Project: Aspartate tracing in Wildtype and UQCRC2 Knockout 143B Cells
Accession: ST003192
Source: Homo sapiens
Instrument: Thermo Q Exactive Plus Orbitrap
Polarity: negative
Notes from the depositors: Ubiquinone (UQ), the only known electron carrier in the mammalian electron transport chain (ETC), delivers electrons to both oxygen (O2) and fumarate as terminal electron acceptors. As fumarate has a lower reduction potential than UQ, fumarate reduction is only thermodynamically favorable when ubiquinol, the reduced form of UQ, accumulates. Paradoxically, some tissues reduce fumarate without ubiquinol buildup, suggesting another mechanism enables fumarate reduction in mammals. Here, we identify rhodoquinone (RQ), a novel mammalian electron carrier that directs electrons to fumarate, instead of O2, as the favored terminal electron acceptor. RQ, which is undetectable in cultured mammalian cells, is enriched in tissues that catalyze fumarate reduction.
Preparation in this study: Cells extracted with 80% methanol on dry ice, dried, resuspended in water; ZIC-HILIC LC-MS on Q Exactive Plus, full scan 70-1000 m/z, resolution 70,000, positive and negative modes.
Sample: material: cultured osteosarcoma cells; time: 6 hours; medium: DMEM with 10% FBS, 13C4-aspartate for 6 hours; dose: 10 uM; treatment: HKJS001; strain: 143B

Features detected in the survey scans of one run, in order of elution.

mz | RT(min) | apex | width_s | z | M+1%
159.129 | 9.52 | 4.6e4 | 84 | - | -
168.026 | 9.52 | 4.6e4 | 26 | - | -
117.927 | 9.52 | 4.5e4 | 22 | - | -
148.050 | 9.52 | 4.0e4 | 6 | - | -
91.029 | 9.52 | 3.9e4 | 6 | - | -
297.106 | 9.52 | 3.8e4 | 15 | - | -
92.024 | 9.52 | 3.6e4 | 6 | - | -
149.055 | 9.52 | 3.1e4 | 9 | - | -
120.055 | 9.52 | 3.1e4 | 6 | - | -
134.035 | 9.52 | 2.7e4 | 9 | - | -
105.044 | 9.52 | 2.6e4 | 7 | - | -
135.970 | 9.52 | 2.6e4 | 16 | - | -
350.040 | 9.52 | 2.6e4 | 15 | - | -
237.871 | 9.52 | 2.7e4 | 16 | - | -
154.946 | 9.54 | 1.3e5 | 15 | - | -
74.992 | 9.54 | 1.1e5 | 31 | - | -
328.046 | 9.54 | 3.9e4 | 17 | 1 | 18
167.042 | 9.54 | 3.1e4 | 13 | - | -
234.871 | 9.54 | 2.5e4 | 15 | - | -
238.869 | 9.54 | 2.4e4 | 17 | - | -
406.902 | 9.55 | 3.4e4 | 13 | - | -
172.957 | 9.57 | 2.0e5 | 15 | - | -
328.058 | 9.57 | 1.7e5 | 15 | - | -
229.082 | 9.57 | 1.4e5 | 10 | - | -
125.898 | 9.57 | 8.6e4 | 15 | - | -
134.864 | 9.57 | 7.4e4 | 16 | - | -
208.934 | 9.57 | 7.0e4 | 9 | - | -
185.056 | 9.57 | 4.9e4 | 12 | - | -
90.932 | 9.57 | 4.6e4 | 33 | - | -
240.870 | 9.57 | 4.3e4 | 15 | - | -
180.957 | 9.57 | 3.7e4 | 6 | - | -
140.964 | 9.57 | 3.6e4 | 13 | - | -
170.832 | 9.57 | 3.3e4 | 6 | - | -
232.924 | 9.57 | 3.3e4 | 10 | - | -
132.983 | 9.57 | 3.1e4 | 10 | - | -
174.011 | 9.57 | 2.6e4 | 9 | - | -
260.088 | 9.59 | 9.2e4 | 13 | 1 | 18
195.905 | 9.59 | 6.2e4 | 19 | - | -
239.016 | 9.59 | 4.3e4 | 15 | - | -
168.049 | 9.59 | 3.9e4 | 20 | - | -
134.959 | 9.59 | 3.3e4 | 6 | - | -
171.040 | 9.59 | 2.8e4 | 10 | - | -
143.914 | 9.59 | 2.7e4 | 16 | - | -
188.055 | 9.59 | 2.7e4 | 13 | - | -
347.039 | 9.59 | 2.5e4 | 17 | 1 | 20
111.007 | 9.61 | 1.6e5 | 15 | - | -
219.061 | 9.61 | 7.2e4 | 9 | - | -
270.968 | 9.61 | 5.4e4 | 7 | - | -
306.989 | 9.61 | 5.3e4 | 10 | - | -
154.997 | 9.61 | 3.3e4 | 13 | - | -
148.023 | 9.61 | 3.0e4 | 6 | - | -
384.966 | 9.61 | 2.5e4 | 7 | - | -
99.080 | 9.61 | 2.4e4 | 7 | - | -
272.883 | 9.62 | 4.8e4 | 16 | - | -
426.035 | 9.62 | 4.4e4 | 8 | - | -
536.095 | 9.62 | 4.2e4 | 8 | - | -
268.916 | 9.64 | 4.4e4 | 6 | - | -
118.950 | 9.64 | 4.1e4 | 22 | - | -
203.019 | 9.64 | 3.3e4 | 23 | - | -
153.054 | 9.64 | 2.9e4 | 19 | - | -
150.055 | 9.64 | 2.8e4 | 9 | - | -
220.899 | 9.64 | 2.6e4 | 3 | - | -
234.913 | 9.64 | 1.3e5 | 5 | - | -
252.924 | 9.64 | 7.0e4 | 6 | - | -
399.009 | 9.64 | 6.4e4 | 6 | - | -
312.890 | 9.64 | 4.5e4 | 4 | - | -
276.895 | 9.64 | 3.7e4 | 7 | - | -
326.934 | 9.64 | 3.3e4 | 6 | - | -
280.035 | 9.64 | 3.1e4 | 12 | - | -
446.009 | 9.64 | 3.0e4 | 6 | - | -
348.970 | 9.64 | 3.0e4 | 7 | - | -
404.053 | 9.66 | 1.0e5 | 8 | 1 | 11
189.003 | 9.66 | 8.7e4 | 22 | - | -
274.872 | 9.66 | 6.6e4 | 4 | - | -
216.915 | 9.66 | 6.3e4 | 10 | - | -
356.861 | 9.66 | 6.2e4 | 7 | - | -
386.955 | 9.66 | 5.3e4 | 4 | - | -
328.936 | 9.66 | 4.8e4 | 6 | - | -
459.030 | 9.66 | 4.5e4 | 6 | - | -
238.898 | 9.66 | 3.5e4 | 7 | - | -
284.947 | 9.66 | 3.4e4 | 4 | - | -
138.979 | 9.66 | 3.2e4 | 13 | - | -
109.028 | 9.66 | 2.8e4 | 9 | - | -
133.086 | 9.66 | 2.5e4 | 9 | - | -
201.149 | 9.66 | 2.4e4 | 9 | - | -
434.851 | 9.67 | 6.0e4 | 12 | 1 | 16
350.934 | 9.67 | 3.9e4 | 9 | - | -
326.988 | 9.69 | 2.1e5 | 8 | - | -
314.880 | 9.69 | 1.5e5 | 6 | - | -
133.013 | 9.69 | 1.1e5 | 12 | - | -
394.846 | 9.69 | 8.0e4 | 7 | - | -
296.869 | 9.69 | 6.9e4 | 6 | - | -
314.892 | 9.69 | 6.0e4 | 17 | 1 | 11
164.115 | 9.69 | 3.3e4 | 19 | - | -
112.998 | 9.69 | 2.3e4 | 9 | - | -
552.802 | 9.69 | 5.9e4 | 29 | 1 | 22
232.902 | 9.69 | 4.6e4 | 64 | - | -
296.881 | 9.69 | 3.6e4 | 48 | - | -
198.917 | 9.71 | 1.6e5 | 73 | - | -
96.959 | 9.71 | 1.1e5 | 7 | - | -
139.006 | 9.71 | 1.0e5 | 22 | - | -
454.838 | 9.71 | 5.0e4 | 7 | - | -
214.070 | 9.71 | 4.4e4 | 22 | - | -
475.989 | 9.71 | 4.2e4 | 22 | - | -
532.826 | 9.71 | 4.1e4 | 11 | - | -
424.164 | 9.71 | 3.8e4 | 12 | - | -
144.073 | 9.71 | 2.7e4 | 6 | - | -
550.778 | 9.71 | 2.5e4 | 22 | - | -
287.994 | 9.72 | 4.6e4 | 12 | - | -
576.760 | 9.72 | 3.3e4 | 22 | - | -
534.804 | 9.74 | 1.0e5 | 22 | - | -
480.981 | 9.74 | 9.4e4 | 12 | 1 | 15
110.974 | 9.74 | 6.7e4 | 22 | - | -
99.007 | 9.74 | 4.9e4 | 54 | - | -
448.911 | 9.74 | 3.8e4 | 9 | - | -
504.011 | 9.74 | 3.7e4 | 31 | - | -
97.064 | 9.74 | 3.1e4 | 10 | - | -
183.065 | 9.74 | 3.0e4 | 6 | - | -
149.060 | 9.74 | 2.9e4 | 6 | - | -
424.965 | 9.74 | 2.8e4 | 6 | - | -
474.812 | 9.74 | 7.5e4 | 24 | - | -
322.044 | 9.74 | 3.3e4 | 15 | - | -
632.781 | 9.74 | 3.1e4 | 7 | - | -
406.034 | 9.74 | 3.1e4 | 48 | - | -
145.050 | 9.76 | 1.3e5 | 6 | - | -
356.999 | 9.76 | 1.2e5 | 22 | 1 | 13
164.070 | 9.76 | 5.9e4 | 97 | - | -
163.061 | 9.76 | 5.6e4 | 9 | - | -
434.864 | 9.76 | 4.4e4 | 10 | - | -
105.033 | 9.76 | 4.2e4 | 23 | - | -
81.044 | 9.76 | 4.1e4 | 15 | - | -
197.154 | 9.76 | 3.4e4 | 9 | - | -
211.169 | 9.76 | 2.8e4 | 10 | - | -
532.842 | 9.76 | 2.7e4 | 15 | - | -
80.962 | 9.78 | 1.2e5 | 16 | - | -
80.964 | 9.78 | 1.1e5 | 42 | - | -
133.990 | 9.78 | 8.5e4 | 134 | - | -
96.963 | 9.78 | 6.6e4 | 10 | - | -
137.939 | 9.78 | 5.5e4 | 23 | - | -
510.860 | 9.78 | 5.4e4 | 17 | - | -
78.953 | 9.78 | 4.8e4 | 9 | - | -
134.027 | 9.78 | 4.7e4 | 7 | - | -
123.055 | 9.78 | 4.3e4 | 28 | - | -
478.921 | 9.78 | 4.3e4 | 19 | - | -
294.927 | 9.78 | 4.2e4 | 13 | - | -
132.945 | 9.78 | 3.9e4 | 10 | - | -
136.039 | 9.78 | 3.8e4 | 16 | - | -
96.975 | 9.78 | 3.8e4 | 13 | - | -
363.124 | 9.78 | 2.5e4 | 36 | - | -
610.799 | 9.79 | 2.6e5 | 14 | - | -
412.882 | 9.79 | 1.7e5 | 23 | - | -
416.850 | 9.79 | 6.6e4 | 15 | - | -
446.820 | 9.79 | 5.0e4 | 23 | - | -
597.911 | 9.79 | 2.5e4 | 20 | - | -
398.885 | 9.79 | 2.4e4 | 19 | - | -
94.036 | 9.81 | 2.3e5 | 92 | - | -
98.972 | 9.81 | 1.7e5 | 16 | - | -
488.877 | 9.81 | 1.4e5 | 13 | - | -
135.944 | 9.81 | 1.4e5 | 31 | - | -
196.950 | 9.81 | 1.3e5 | 19 | - | -
157.115 | 9.81 | 6.6e4 | 7 | - | -
232.989 | 9.81 | 5.5e4 | 15 | - | -
428.856 | 9.81 | 5.1e4 | 20 | - | -
78.980 | 9.81 | 4.3e4 | 7 | - | -
181.086 | 9.81 | 3.9e4 | 15 | - | -
732.721 | 9.81 | 3.7e4 | 12 | - | -
78.950 | 9.81 | 3.1e4 | 6 | - | -
198.892 | 9.81 | 2.3e4 | 9 | - | -
652.755 | 9.81 | 1.1e5 | 16 | - | -
554.778 | 9.81 | 8.7e4 | 16 | - | -
276.979 | 9.81 | 7.1e4 | 16 | - | -
298.858 | 9.81 | 5.5e4 | 13 | - | -
632.769 | 9.81 | 4.2e4 | 16 | 1 | 31
380.944 | 9.81 | 3.5e4 | 15 | - | -
526.833 | 9.81 | 2.3e4 | 16 | - | -
316.868 | 9.83 | 2.0e5 | 14 | - | -
319.036 | 9.83 | 7.9e4 | 20 | - | -
125.899 | 9.83 | 7.6e4 | 9 | - | -
634.744 | 9.83 | 5.4e4 | 9 | - | -
103.002 | 9.83 | 5.0e4 | 13 | - | -
388.890 | 9.83 | 3.4e4 | 17 | - | -
654.758 | 9.83 | 2.7e4 | 20 | - | -
388.821 | 9.83 | 2.5e4 | 6 | - | -
608.836 | 9.83 | 2.5e4 | 17 | - | -
234.985 | 9.84 | 2.6e4 | 15 | - | -
115.039 | 9.86 | 2.3e5 | 411 | - | -
136.023 | 9.86 | 2.2e5 | 6 | - | -
436.827 | 9.86 | 1.9e5 | 22 | - | -
71.012 | 9.86 | 1.7e5 | 6 | - | -
330.879 | 9.86 | 7.6e4 | 25 | - | -
586.854 | 9.86 | 6.8e4 | 10 | - | -
169.993 | 9.86 | 4.2e4 | 16 | - | -
108.020 | 9.86 | 4.0e4 | 9 | - | -
278.975 | 9.86 | 3.8e4 | 15 | - | -
376.951 | 9.86 | 3.4e4 | 17 | - | -
126.055 | 9.86 | 3.3e4 | 19 | - | -
99.080 | 9.86 | 2.9e4 | 7 | - | -
456.801 | 9.86 | 2.6e4 | 12 | - | -
407.813 | 9.86 | 2.5e4 | 4 | - | -
474.928 | 9.86 | 2.3e4 | 17 | - | -
261.028 | 9.86 | 6.0e4 | 20 | - | -
374.956 | 9.88 | 7.2e4 | 13 | - | -
472.933 | 9.88 | 6.1e4 | 16 | - | -
150.979 | 9.88 | 5.9e4 | 13 | - | -
510.844 | 9.88 | 4.9e4 | 20 | - | -
97.972 | 9.88 | 4.6e4 | 9 | - | -
96.999 | 9.88 | 4.2e4 | 15 | - | -
150.001 | 9.88 | 4.0e4 | 31 | - | -
452.801 | 9.88 | 3.7e4 | 23 | - | -
570.910 | 9.88 | 3.5e4 | 17 | - | -
378.012 | 9.88 | 2.4e4 | 26 | - | -
186.084 | 9.88 | 2.4e4 | 13 | - | -
223.055 | 9.88 | 4.8e4 | 13 | - | -
91.021 | 9.90 | 2.5e5 | 35 | - | -
266.967 | 9.90 | 2.0e5 | 20 | - | -
125.899 | 9.90 | 8.0e4 | 6 | - | -
143.034 | 9.90 | 3.3e4 | 49 | - | -
141.018 | 9.90 | 2.8e4 | 6 | - | -
163.024 | 9.90 | 2.6e4 | 6 | - | -
237.133 | 9.91 | 2.8e4 | 15 | - | -
98.023 | 9.93 | 2.0e5 | 92 | - | -
157.129 | 9.93 | 6.5e4 | 25 | - | -
447.817 | 9.93 | 4.1e4 | 23 | - | -
170.117 | 9.93 | 4.1e4 | 26 | - | -
105.033 | 9.93 | 3.7e4 | 6 | - | -
364.944 | 9.93 | 3.4e4 | 13 | - | -
142.094 | 9.93 | 3.1e4 | 10 | - | -
107.035 | 9.95 | 2.4e5 | 9 | - | -
133.008 | 9.95 | 1.6e5 | 9 | - | -
238.976 | 9.95 | 1.5e5 | 13 | - | -
132.055 | 9.95 | 1.4e5 | 7 | - | -
72.992 | 9.95 | 1.2e5 | 16 | - | -
91.029 | 9.95 | 6.3e4 | 7 | - | -
120.055 | 9.95 | 6.1e4 | 6 | - | -
163.061 | 9.95 | 4.8e4 | 6 | - | -
132.962 | 9.95 | 4.3e4 | 17 | - | -
632.780 | 9.95 | 3.7e4 | 9 | - | -
184.991 | 9.95 | 3.2e4 | 6 | - | -
274.025 | 9.98 | 6.3e4 | 10 | - | -
118.012 | 9.98 | 5.7e4 | 15 | - | -
92.033 | 9.98 | 5.0e4 | 16 | - | -
170.081 | 9.98 | 3.8e4 | 52 | - | -
296.894 | 9.98 | 3.2e4 | 28 | - | -
266.151 | 9.98 | 3.2e4 | 45 | - | -
254.936 | 9.98 | 3.1e4 | 17 | - | -
308.098 | 9.98 | 2.8e4 | 12 | - | -
275.021 | 9.98 | 2.3e5 | 10 | 1 | 11
331.947 | 9.98 | 5.5e4 | 9 | - | -
279.034 | 10.00 | 7.8e4 | 11 | - | -
164.985 | 10.00 | 7.3e4 | 16 | - | -
237.980 | 10.00 | 5.0e4 | 10 | - | -
88.002 | 10.00 | 3.7e4 | 93 | - | -
495.182 | 10.00 | 3.1e4 | 32 | 1 | 28
90.026 | 10.00 | 3.0e4 | 22 | - | -
126.091 | 10.00 | 2.7e4 | 20 | - | -
481.166 | 10.01 | 2.5e4 | 17 | - | -
141.018 | 10.03 | 4.8e4 | 25 | - | -
99.007 | 10.03 | 4.8e4 | 33 | - | -
197.154 | 10.03 | 4.4e4 | 102 | - | -
340.203 | 10.03 | 4.4e4 | 42 | - | -
308.991 | 10.03 | 3.4e4 | 12 | - | -
123.080 | 10.03 | 3.4e4 | 13 | - | -
90.932 | 10.03 | 3.0e4 | 9 | - | -
165.054 | 10.03 | 3.0e4 | 6 | - | -
290.981 | 10.03 | 2.9e4 | 9 | - | -
386.969 | 10.03 | 2.9e4 | 10 | - | -
527.956 | 10.05 | 2.3e5 | 20 | 1 | 25
289.032 | 10.05 | 1.9e5 | 15 | 1 | 12
189.003 | 10.05 | 1.0e5 | 17 | - | -
723.911 | 10.05 | 7.5e4 | 17 | - | -
133.020 | 10.05 | 7.5e4 | 9 | - | -
134.046 | 10.05 | 6.6e4 | 54 | - | -
501.877 | 10.05 | 5.2e4 | 17 | - | -
603.965 | 10.05 | 4.5e4 | 12 | - | -
139.030 | 10.05 | 4.0e4 | 15 | - | -
127.002 | 10.05 | 3.9e4 | 6 | - | -
274.140 | 10.05 | 3.6e4 | 15 | - | -
127.013 | 10.05 | 3.5e4 | 12 | - | -
195.138 | 10.05 | 3.3e4 | 22 | - | -
194.936 | 10.05 | 3.3e4 | 6 | - | -
339.199 | 10.07 | 2.0e5 | 44 | - | -
203.066 | 10.07 | 9.5e4 | 16 | - | -
409.145 | 10.07 | 9.1e4 | 38 | 1 | 26
263.475 | 10.07 | 7.9e4 | 15 | 2 | 24
437.176 | 10.07 | 7.3e4 | 15 | 1 | 23
625.934 | 10.07 | 6.7e4 | 16 | 1 | 40
379.955 | 10.07 | 3.6e4 | 15 | - | -
545.967 | 10.07 | 3.6e4 | 16 | - | -
159.029 | 10.07 | 2.8e4 | 6 | - | -
152.070 | 10.07 | 2.6e4 | 19 | - | -
423.161 | 10.08 | 1.3e5 | 37 | - | -
625.945 | 10.08 | 5.4e4 | 15 | - | -
387.009 | 10.08 | 3.7e4 | 13 | - | -
535.036 | 10.10 | 9.1e4 | 14 | 1 | 18
321.063 | 10.10 | 9.0e4 | 9 | 1 | 17
401.937 | 10.10 | 5.8e4 | 16 | - | -
129.037 | 10.10 | 5.1e4 | 136 | - | -
499.900 | 10.10 | 4.2e4 | 15 | - | -
237.901 | 10.10 | 4.0e4 | 16 | - | -
298.156 | 10.10 | 3.4e4 | 51 | - | -
136.039 | 10.10 | 3.2e4 | 7 | - | -
316.954 | 10.10 | 2.8e4 | 12 | - | -
281.978 | 10.10 | 1.6e5 | 14 | - | -
395.129 | 10.10 | 3.9e4 | 38 | 1 | 19
421.911 | 10.10 | 2.9e4 | 16 | - | -
403.900 | 10.10 | 2.3e4 | 13 | - | -
265.147 | 10.12 | 1.8e5 | 43 | - | -
197.894 | 10.12 | 1.5e5 | 50 | - | -
125.899 | 10.12 | 1.0e5 | 10 | - | -
194.900 | 10.12 | 6.1e4 | 47 | - | -
369.010 | 10.12 | 5.2e4 | 10 | - | -
198.892 | 10.12 | 3.6e4 | 25 | - | -
127.050 | 10.12 | 3.0e4 | 12 | - | -
320.067 | 10.12 | 2.8e4 | 10 | - | -
78.965 | 10.12 | 2.5e4 | 6 | - | -
565.001 | 10.13 | 5.0e4 | 14 | - | -
297.152 | 10.15 | 1.8e5 | 41 | - | -
139.006 | 10.15 | 1.2e5 | 7 | - | -
299.014 | 10.15 | 6.4e4 | 14 | - | -
255.912 | 10.15 | 4.8e4 | 13 | - | -
341.944 | 10.15 | 3.9e4 | 10 | - | -
529.955 | 10.15 | 3.7e4 | 19 | - | -
109.028 | 10.15 | 3.3e4 | 9 | - | -
323.934 | 10.15 | 3.0e4 | 13 | - | -
278.981 | 10.15 | 4.1e4 | 10 | - | -
323.028 | 10.15 | 3.2e4 | 16 | - | -
236.096 | 10.15 | 2.7e4 | 25 | - | -
314.880 | 10.17 | 1.3e5 | 42 | - | -
277.032 | 10.17 | 1.3e5 | 10 | - | -
226.995 | 10.17 | 5.2e4 | 11 | - | -
176.889 | 10.17 | 3.5e4 | 10 | - | -
219.035 | 10.17 | 3.4e4 | 7 | - | -
406.004 | 10.18 | 1.0e5 | 13 | 1 | 10
272.000 | 10.18 | 9.2e4 | 15 | 1 | 8
303.960 | 10.18 | 7.6e4 | 15 | - | -
394.846 | 10.18 | 6.1e4 | 20 | - | -
296.869 | 10.18 | 6.0e4 | 41 | - | -
327.179 | 10.18 | 2.6e4 | 42 | - | -
256.909 | 10.18 | 2.6e4 | 17 | - | -
282.020 | 10.20 | 7.7e4 | 9 | - | -
114.935 | 10.20 | 5.9e4 | 7 | - | -
201.037 | 10.20 | 3.5e4 | 12 | - | -
401.924 | 10.20 | 2.6e4 | 16 | - | -
491.085 | 10.20 | 2.5e4 | 15 | - | -
685.006 | 10.20 | 7.4e4 | 13 | 1 | 20
289.115 | 10.20 | 5.8e4 | 13 | - | -
170.996 | 10.22 | 2.1e5 | 128 | - | -
179.883 | 10.22 | 6.6e4 | 38 | - | -
147.029 | 10.22 | 2.7e4 | 13 | - | -
191.107 | 10.22 | 2.3e4 | 6 | - | -
587.029 | 10.22 | 4.8e4 | 17 | - | -
108.020 | 10.24 | 3.7e4 | 20 | - | -
354.838 | 10.24 | 3.2e4 | 22 | - | -
536.068 | 10.27 | 2.6e4 | 12 | - | -
139.006 | 10.29 | 9.1e4 | 47 | - | -
157.115 | 10.29 | 6.4e4 | 12 | - | -
193.064 | 10.29 | 4.1e4 | 16 | - | -
82.040 | 10.29 | 2.5e4 | 6 | - | -
352.860 | 10.29 | 2.5e4 | 34 | - | -
184.984 | 10.32 | 1.7e5 | 32 | - | -
125.899 | 10.32 | 1.0e5 | 6 | - | -
319.043 | 10.32 | 9.7e4 | 17 | - | -
152.985 | 10.32 | 7.9e4 | 16 | - | -
74.023 | 10.34 | 1.4e5 | 47 | - | -
362.050 | 10.34 | 8.1e4 | 13 | - | -
158.081 | 10.34 | 4.1e4 | 23 | - | -
123.080 | 10.34 | 3.6e4 | 87 | - | -
425.080 | 10.37 | 2.5e5 | 13 | 1 | 16
349.053 | 10.37 | 1.1e5 | 16 | 1 | 12
378.981 | 10.37 | 6.8e4 | 13 | - | -
105.033 | 10.37 | 4.4e4 | 16 | - | -
214.832 | 10.37 | 2.6e4 | 12 | - | -
519.051 | 10.37 | 3.1e4 | 10 | - | -
489.076 | 10.37 | 2.5e4 | 15 | - | -
356.999 | 10.39 | 1.7e5 | 14 | 1 | 9
80.964 | 10.39 | 9.1e4 | 6 | - | -
157.129 | 10.39 | 6.9e4 | 13 | - | -
162.957 | 10.39 | 5.3e4 | 213 | - | -
416.965 | 10.39 | 3.9e4 | 15 | - | -
476.958 | 10.39 | 3.7e4 | 13 | - | -
132.866 | 10.39 | 3.6e4 | 41 | - | -
137.939 | 10.39 | 2.4e4 | 6 | - | -
481.000 | 10.39 | 2.3e4 | 15 | - | -
574.919 | 10.39 | 2.4e4 | 13 | 1 | 23
107.035 | 10.41 | 2.2e5 | 7 | - | -
132.055 | 10.41 | 1.4e5 | 7 | - | -
83.024 | 10.41 | 1.2e5 | 6 | - | -
629.274 | 10.41 | 9.7e4 | 16 | 1 | 33
563.112 | 10.41 | 7.5e4 | 11 | 1 | 28
136.042 | 10.41 | 7.4e4 | 19 | - | -
92.024 | 10.41 | 6.7e4 | 7 | - | -
358.947 | 10.41 | 6.3e4 | 15 | 1 | 16
118.040 | 10.41 | 6.3e4 | 7 | - | -
91.029 | 10.41 | 6.0e4 | 7 | - | -
120.055 | 10.41 | 5.7e4 | 20 | - | -
107.933 | 10.41 | 5.0e4 | 16 | - | -
134.035 | 10.41 | 4.4e4 | 6 | - | -
601.243 | 10.41 | 3.6e4 | 18 | 1 | 41
125.034 | 10.41 | 3.6e4 | 6 | - | -
127.013 | 10.41 | 3.6e4 | 32 | - | -
